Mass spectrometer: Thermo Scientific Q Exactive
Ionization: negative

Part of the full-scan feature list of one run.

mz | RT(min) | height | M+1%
214.049 | 10.84 | 7.4e4 | -
238.067 | 10.84 | 6.9e4 | -
134.866 | 10.84 | 5.9e4 | -
164.035 | 10.84 | 5.2e4 | -
180.030 | 10.84 | 5.1e4 | -
267.091 | 10.84 | 4.3e4 | -
134.025 | 10.84 | 4.2e4 | -
125.900 | 10.86 | 2.5e5 | -
200.054 | 10.86 | 2.4e5 | -
292.034 | 10.86 | 2.0e5 | -
122.022 | 10.86 | 1.2e5 | -
294.029 | 10.86 | 8.5e4 | -
114.056 | 10.86 | 7.5e4 | -
534.152 | 10.86 | 6.7e4 | -
127.040 | 10.86 | 5.9e4 | -
136.863 | 10.86 | 5.0e4 | -
190.040 | 10.86 | 4.8e4 | -
236.096 | 10.86 | 4.5e4 | -
174.030 | 10.86 | 4.0e4 | -
89.926 | 10.86 | 3.8e4 | -
173.045 | 10.86 | 3.8e4 | -
233.151 | 10.88 | 1.6e5 | -
132.868 | 10.88 | 1.4e5 | -
120.016 | 10.88 | 1.0e5 | -
289.071 | 10.88 | 1.0e5 | -
134.865 | 10.88 | 1.0e5 | -
161.045 | 10.88 | 7.4e4 | -
121.014 | 10.88 | 7.4e4 | -
147.946 | 10.88 | 6.7e4 | -
99.045 | 10.88 | 5.7e4 | -
319.128 | 10.88 | 5.5e4 | -
262.029 | 10.88 | 5.4e4 | -
232.013 | 10.88 | 5.3e4 | -
158.127 | 10.88 | 5.2e4 | -
118.969 | 10.88 | 5.2e4 | -
113.036 | 10.88 | 3.8e4 | -
97.029 | 10.88 | 3.7e4 | -
349.092 | 10.91 | 2.1e5 | 15
85.029 | 10.91 | 1.2e5 | -
109.041 | 10.91 | 9.6e4 | -
254.107 | 10.91 | 8.8e4 | -
265.148 | 10.91 | 7.0e4 | -
134.973 | 10.91 | 7.0e4 | -
274.061 | 10.91 | 6.6e4 | -
132.057 | 10.91 | 5.6e4 | -
291.066 | 10.91 | 4.7e4 | -
173.957 | 10.91 | 4.2e4 | -
366.055 | 10.91 | 3.6e4 | -
125.899 | 10.93 | 1.7e5 | -
114.937 | 10.93 | 8.2e4 | -
166.015 | 10.93 | 7.8e4 | -
222.016 | 10.93 | 6.9e4 | -
116.095 | 10.93 | 4.8e4 | -
116.093 | 10.93 | 4.0e4 | -
116.049 | 10.93 | 4.0e4 | -
222.937 | 10.93 | 3.9e4 | -
117.034 | 10.95 | 2.2e5 | -
116.058 | 10.95 | 2.1e5 | -
116.086 | 10.95 | 2.0e5 | -
116.053 | 10.95 | 1.5e5 | -
225.015 | 10.95 | 1.3e5 | -
116.059 | 10.95 | 1.2e5 | -
127.897 | 10.95 | 7.5e4 | -
80.012 | 10.95 | 5.1e4 | -
160.935 | 10.95 | 4.6e4 | -
116.098 | 10.95 | 3.9e4 | -
166.957 | 10.95 | 3.8e4 | -
115.992 | 10.95 | 3.7e4 | -
92.928 | 10.95 | 3.7e4 | -
157.098 | 10.98 | 9.1e4 | -
164.978 | 10.98 | 3.5e4 | -
211.000 | 11.00 | 1.1e5 | -
204.913 | 11.00 | 5.9e4 | -
213.015 | 11.00 | 5.6e4 | -
225.052 | 11.00 | 5.0e4 | -
180.926 | 11.00 | 4.9e4 | -
122.967 | 11.00 | 4.5e4 | -
117.035 | 11.02 | 8.0e4 | -
112.986 | 11.05 | 2.4e5 | -
131.035 | 11.10 | 2.9e5 | -
95.980 | 11.10 | 2.5e5 | -
116.058 | 11.10 | 1.1e5 | -
183.005 | 11.10 | 8.6e4 | -
94.951 | 11.10 | 7.2e4 | -
182.989 | 11.10 | 6.1e4 | -
232.979 | 11.10 | 5.5e4 | -
179.990 | 11.10 | 4.7e4 | -
130.135 | 11.14 | 2.0e5 | -
286.974 | 11.14 | 5.6e4 | -
155.947 | 11.17 | 3.7e4 | -
172.958 | 11.19 | 4.3e5 | -
228.932 | 11.19 | 1.8e5 | -
130.061 | 11.19 | 7.9e4 | -
101.981 | 11.19 | 5.4e4 | -
107.036 | 11.19 | 3.7e4 | -
181.009 | 11.22 | 3.3e5 | -
162.960 | 11.22 | 2.8e5 | -
188.939 | 11.22 | 1.9e5 | -
96.977 | 11.22 | 1.6e5 | -
100.986 | 11.22 | 1.1e5 | -
246.981 | 11.22 | 9.9e4 | -
176.984 | 11.22 | 9.5e4 | -
144.975 | 11.22 | 8.0e4 | -
143.991 | 11.22 | 6.6e4 | -
156.998 | 11.22 | 6.3e4 | -
294.904 | 11.22 | 5.5e4 | -
310.935 | 11.22 | 3.8e4 | -
145.971 | 11.22 | 3.8e4 | -
204.971 | 11.24 | 2.1e5 | -
270.943 | 11.24 | 8.5e4 | -
334.897 | 11.24 | 3.7e4 | -
244.906 | 11.24 | 3.6e4 | -
95.010 | 11.26 | 7.3e4 | -
96.985 | 11.26 | 4.7e4 | -
116.032 | 11.31 | 4.0e5 | 14
195.906 | 11.31 | 6.3e4 | -
135.895 | 11.31 | 4.0e4 | -
131.044 | 11.34 | 1.2e5 | -
236.953 | 11.34 | 8.1e4 | -
381.107 | 11.36 | 4.8e4 | -
367.028 | 11.36 | 4.0e4 | -
269.059 | 11.38 | 8.8e4 | -
116.972 | 11.38 | 8.4e4 | -
145.003 | 11.38 | 7.0e4 | -
283.998 | 11.38 | 5.2e4 | -
359.125 | 11.41 | 3.8e5 | 20
87.027 | 11.41 | 2.4e5 | -
130.040 | 11.41 | 1.8e5 | -
103.022 | 11.41 | 1.4e5 | -
250.076 | 11.41 | 1.4e5 | -
94.039 | 11.41 | 7.0e4 | -
85.018 | 11.41 | 4.4e4 | -
185.154 | 11.43 | 2.3e5 | -
158.034 | 11.43 | 1.6e5 | -
101.013 | 11.43 | 4.1e4 | -
115.007 | 11.43 | 3.8e4 | -
475.133 | 11.45 | 1.9e5 | -
128.005 | 11.45 | 6.0e4 | -
135.030 | 11.45 | 4.2e4 | -
228.205 | 11.45 | 3.5e4 | -
145.030 | 11.48 | 3.7e5 | -
74.044 | 11.48 | 3.5e5 | -
116.111 | 11.48 | 2.7e5 | -
219.046 | 11.48 | 8.5e4 | -
248.196 | 11.48 | 7.5e4 | -
225.054 | 11.48 | 4.9e4 | -
144.027 | 11.48 | 4.3e4 | -
206.055 | 11.48 | 3.7e4 | -
103.022 | 11.50 | 3.6e5 | -
207.058 | 11.50 | 2.8e5 | -
158.939 | 11.50 | 2.0e5 | -
251.048 | 11.50 | 9.0e4 | -
247.947 | 11.50 | 8.6e4 | -
248.198 | 11.50 | 6.2e4 | -
259.077 | 11.50 | 5.7e4 | -
227.005 | 11.50 | 4.8e4 | -
116.969 | 11.50 | 4.6e4 | -
75.028 | 11.50 | 3.8e4 | -
110.045 | 11.52 | 1.4e5 | -
325.185 | 11.52 | 1.2e5 | -
185.103 | 11.52 | 1.2e5 | -
311.169 | 11.52 | 1.1e5 | -
159.939 | 11.52 | 4.0e4 | -
563.230 | 11.55 | 1.4e5 | -
365.147 | 11.55 | 9.1e4 | -
136.024 | 11.55 | 7.1e4 | -
328.104 | 11.55 | 6.8e4 | -
380.147 | 11.55 | 6.6e4 | -
343.066 | 11.55 | 6.0e4 | -
93.039 | 11.55 | 5.6e4 | -
195.051 | 11.55 | 5.4e4 | -
207.031 | 11.55 | 5.3e4 | -
172.142 | 11.55 | 4.7e4 | -
316.122 | 11.55 | 4.6e4 | -
245.042 | 11.55 | 3.7e4 | -
92.063 | 11.57 | 4.1e5 | -
371.391 | 11.57 | 1.3e5 | -
105.073 | 11.57 | 1.3e5 | -
331.114 | 11.57 | 8.8e4 | -
138.056 | 11.57 | 6.8e4 | -
543.192 | 11.57 | 6.0e4 | -
353.150 | 11.57 | 5.4e4 | -
124.053 | 11.57 | 4.6e4 | -
118.082 | 11.59 | 4.0e5 | -
123.092 | 11.59 | 2.8e5 | -
167.135 | 11.59 | 2.5e5 | -
205.051 | 11.59 | 2.2e5 | -
357.110 | 11.59 | 2.0e5 | 15
185.047 | 11.59 | 1.8e5 | -
184.153 | 11.59 | 1.7e5 | -
89.015 | 11.59 | 1.4e5 | -
278.118 | 11.59 | 1.0e5 | -
185.112 | 11.59 | 9.6e4 | -
249.069 | 11.59 | 9.3e4 | -
326.097 | 11.59 | 7.8e4 | -
167.997 | 11.59 | 7.3e4 | -
245.053 | 11.59 | 6.7e4 | -
308.129 | 11.59 | 6.4e4 | -
301.152 | 11.59 | 5.9e4 | -
266.076 | 11.59 | 5.7e4 | -
182.066 | 11.59 | 5.3e4 | -
123.005 | 11.62 | 3.1e5 | -
316.171 | 11.62 | 3.1e5 | -
369.153 | 11.62 | 3.1e5 | -
104.062 | 11.62 | 2.4e5 | -
130.040 | 11.62 | 1.6e5 | -
86.051 | 11.62 | 1.5e5 | -
151.059 | 11.62 | 1.2e5 | -
376.143 | 11.62 | 1.2e5 | -
130.060 | 11.62 | 1.0e5 | -
339.200 | 11.62 | 7.7e4 | -
156.067 | 11.62 | 7.1e4 | -
545.208 | 11.62 | 6.9e4 | -
288.054 | 11.62 | 6.0e4 | -
270.093 | 11.62 | 5.6e4 | -
95.976 | 11.62 | 5.5e4 | -
377.908 | 11.62 | 5.2e4 | -
222.058 | 11.62 | 5.0e4 | -
186.080 | 11.64 | 4.3e5 | -
393.142 | 11.64 | 4.2e5 | -
102.046 | 11.64 | 3.9e5 | -
156.027 | 11.64 | 3.7e5 | -
564.234 | 11.64 | 3.6e5 | -
232.077 | 11.64 | 3.4e5 | -
117.033 | 11.64 | 3.4e5 | -
211.073 | 11.64 | 3.3e5 | -
153.059 | 11.64 | 3.1e5 | -
243.091 | 11.64 | 2.7e5 | -
378.909 | 11.64 | 2.7e5 | -
77.015 | 11.64 | 2.3e5 | -
120.045 | 11.64 | 2.2e5 | -
223.057 | 11.64 | 1.9e5 | -
99.027 | 11.64 | 1.8e5 | -
220.948 | 11.64 | 1.8e5 | -
239.077 | 11.64 | 1.6e5 | -
317.118 | 11.64 | 1.5e5 | -
219.010 | 11.64 | 1.2e5 | -
165.059 | 11.64 | 1.1e5 | -
365.140 | 11.64 | 1.0e5 | -
230.078 | 11.64 | 1.0e5 | -
567.234 | 11.64 | 9.3e4 | -
397.156 | 11.64 | 8.4e4 | -
140.963 | 11.64 | 8.1e4 | -
327.088 | 11.64 | 7.6e4 | -
350.155 | 11.64 | 7.5e4 | -
116.035 | 11.64 | 7.3e4 | -
378.381 | 11.64 | 6.3e4 | -
377.912 | 11.64 | 5.2e4 | -
378.376 | 11.64 | 4.7e4 | -
179.056 | 11.66 | 4.3e5 | -
94.039 | 11.66 | 3.5e5 | -
120.057 | 11.66 | 3.1e5 | -
179.038 | 11.66 | 3.1e5 | -
370.931 | 11.66 | 3.0e5 | -
169.070 | 11.66 | 2.7e5 | -
125.053 | 11.66 | 1.9e5 | -
201.071 | 11.66 | 1.9e5 | -
430.178 | 11.66 | 1.9e5 | -
76.028 | 11.66 | 1.4e5 | -
379.384 | 11.66 | 1.4e5 | -
113.024 | 11.66 | 1.3e5 | -
210.076 | 11.66 | 1.2e5 | -
619.244 | 11.66 | 1.0e5 | -
334.128 | 11.66 | 8.6e4 | -
377.916 | 11.66 | 6.4e4 | -
369.930 | 11.66 | 5.1e4 | -
110.045 | 11.68 | 3.4e5 | -
453.163 | 11.68 | 2.6e5 | -
186.077 | 11.68 | 2.5e5 | -
433.160 | 11.68 | 1.8e5 | -
91.059 | 11.68 | 1.8e5 | -
130.041 | 11.68 | 1.3e5 | -
107.042 | 11.68 | 1.2e5 | -
244.215 | 11.68 | 7.0e4 | -
579.225 | 11.68 | 6.4e4 | -
247.077 | 11.68 | 6.0e4 | -
147.048 | 11.68 | 5.9e4 | -
564.225 | 11.71 | 4.2e5 | -
123.092 | 11.71 | 3.2e5 | -
377.139 | 11.71 | 3.1e5 | -
118.001 | 11.71 | 2.9e5 | -
167.134 | 11.71 | 2.9e5 | -
371.387 | 11.71 | 2.9e5 | -
105.072 | 11.71 | 2.5e5 | -
184.152 | 11.71 | 2.1e5 | -
88.040 | 11.71 | 1.9e5 | -
149.113 | 11.71 | 1.8e5 | -
105.004 | 11.71 | 1.7e5 | -
221.159 | 11.71 | 1.7e5 | -
148.998 | 11.71 | 1.1e5 | -
228.082 | 11.71 | 1.1e5 | -
121.033 | 11.71 | 9.8e4 | -
220.950 | 11.71 | 9.6e4 | -
372.160 | 11.71 | 9.1e4 | -
343.075 | 11.71 | 8.2e4 | -
89.070 | 11.71 | 7.4e4 | -
136.102 | 11.71 | 7.0e4 | -
90.046 | 11.71 | 6.3e4 | -
307.113 | 11.71 | 6.2e4 | -
223.156 | 11.71 | 6.1e4 | -
455.142 | 11.71 | 6.1e4 | -
168.070 | 11.71 | 6.1e4 | -
187.041 | 11.71 | 6.0e4 | -
154.123 | 11.71 | 5.7e4 | -
134.036 | 11.71 | 5.3e4 | -
71.032 | 11.71 | 5.0e4 | -
407.137 | 11.71 | 3.7e4 | -
121.042 | 11.71 | 3.6e4 | -
71.014 | 11.73 | 1.1e5 | -
275.108 | 11.73 | 1.0e5 | -
116.026 | 11.73 | 9.2e4 | -
225.054 | 11.73 | 8.4e4 | -
413.116 | 11.73 | 8.1e4 | -
89.016 | 11.73 | 6.8e4 | -
186.104 | 11.73 | 5.9e4 | -
114.992 | 11.73 | 5.8e4 | -
195.051 | 11.73 | 4.7e4 | -
145.030 | 11.75 | 3.1e5 | -
378.914 | 11.75 | 1.8e5 | -
174.038 | 11.75 | 1.6e5 | -
373.126 | 11.75 | 1.3e5 | -
185.106 | 11.75 | 1.1e5 | -
461.149 | 11.75 | 8.3e4 | -
161.046 | 11.75 | 8.2e4 | -
212.068 | 11.75 | 7.3e4 | -
378.385 | 11.75 | 5.6e4 | -
193.062 | 11.75 | 5.0e4 | -
103.031 | 11.75 | 4.9e4 | -
112.052 | 11.78 | 4.3e5 | -
379.380 | 11.78 | 2.8e5 | -
152.056 | 11.78 | 1.1e5 | -
287.090 | 11.78 | 5.1e4 | -
269.086 | 11.78 | 5.0e4 | -
85.018 | 11.78 | 4.3e4 | -
226.083 | 11.78 | 4.1e4 | -
452.160 | 11.78 | 4.0e4 | -
227.087 | 11.80 | 2.9e5 | -
392.139 | 11.80 | 8.2e4 | -
152.047 | 11.80 | 4.8e4 | -
379.064 | 11.80 | 3.7e4 | -
99.007 | 11.82 | 2.9e5 | -
156.027 | 11.82 | 2.9e5 | -
289.050 | 11.82 | 2.4e5 | -
322.145 | 11.82 | 8.4e4 | -
255.090 | 11.82 | 5.5e4 | -
262.123 | 11.85 | 1.3e5 | -
331.097 | 11.85 | 6.7e4 | -
243.110 | 11.85 | 4.0e4 | -
116.033 | 11.87 | 1.0e5 | -
211.000 | 11.87 | 4.7e4 | -
99.046 | 11.87 | 3.8e4 | -
184.996 | 11.89 | 3.8e5 | -
120.987 | 11.89 | 5.3e4 | -
244.113 | 11.92 | 3.5e5 | -
130.061 | 11.92 | 8.6e4 | -
116.035 | 11.92 | 7.1e4 | -
221.067 | 11.92 | 7.1e4 | -
377.131 | 11.92 | 5.8e4 | -
367.028 | 11.92 | 5.3e4 | -
243.082 | 11.92 | 4.2e4 | -
247.949 | 11.92 | 4.1e4 | -
197.040 | 11.92 | 3.7e4 | -
141.071 | 11.94 | 9.5e4 | -
283.998 | 11.94 | 5.1e4 | -
248.197 | 11.94 | 4.4e4 | -
94.951 | 11.94 | 4.3e4 | -
94.005 | 11.99 | 7.7e4 | -
74.016 | 12.01 | 4.9e4 | -
261.067 | 12.01 | 4.8e4 | -
116.111 | 12.04 | 8.8e4 | -
140.963 | 12.04 | 8.1e4 | -
103.037 | 12.06 | 5.5e4 | -
91.031 | 12.09 | 5.3e4 | -
381.107 | 12.09 | 3.7e4 | -
160.025 | 12.11 | 5.1e4 | -
135.895 | 12.13 | 2.1e5 | -
116.973 | 12.13 | 1.1e5 | -
132.900 | 12.13 | 8.6e4 | -
208.935 | 12.13 | 6.1e4 | -
119.947 | 12.13 | 5.8e4 | -
137.892 | 12.13 | 5.0e4 | -
98.967 | 12.13 | 4.7e4 | -
118.970 | 12.13 | 4.4e4 | -
130.040 | 12.16 | 1.1e5 | -
106.041 | 12.21 | 2.4e5 | -
162.068 | 12.21 | 5.4e4 | -
285.121 | 12.23 | 4.8e4 | -
130.041 | 12.28 | 5.9e4 | -
96.977 | 12.30 | 1.4e5 | -
116.035 | 12.30 | 6.0e4 | -
202.049 | 12.35 | 4.4e4 | -
140.964 | 12.38 | 8.1e4 | -
94.952 | 12.38 | 5.3e4 | -
115.051 | 12.43 | 1.7e5 | -
173.957 | 12.45 | 5.1e4 | -
95.010 | 12.52 | 6.2e4 | -
130.041 | 12.55 | 6.3e4 | -
204.971 | 12.65 | 2.5e5 | -
198.954 | 12.65 | 4.6e4 | -
182.989 | 12.65 | 3.9e4 | -
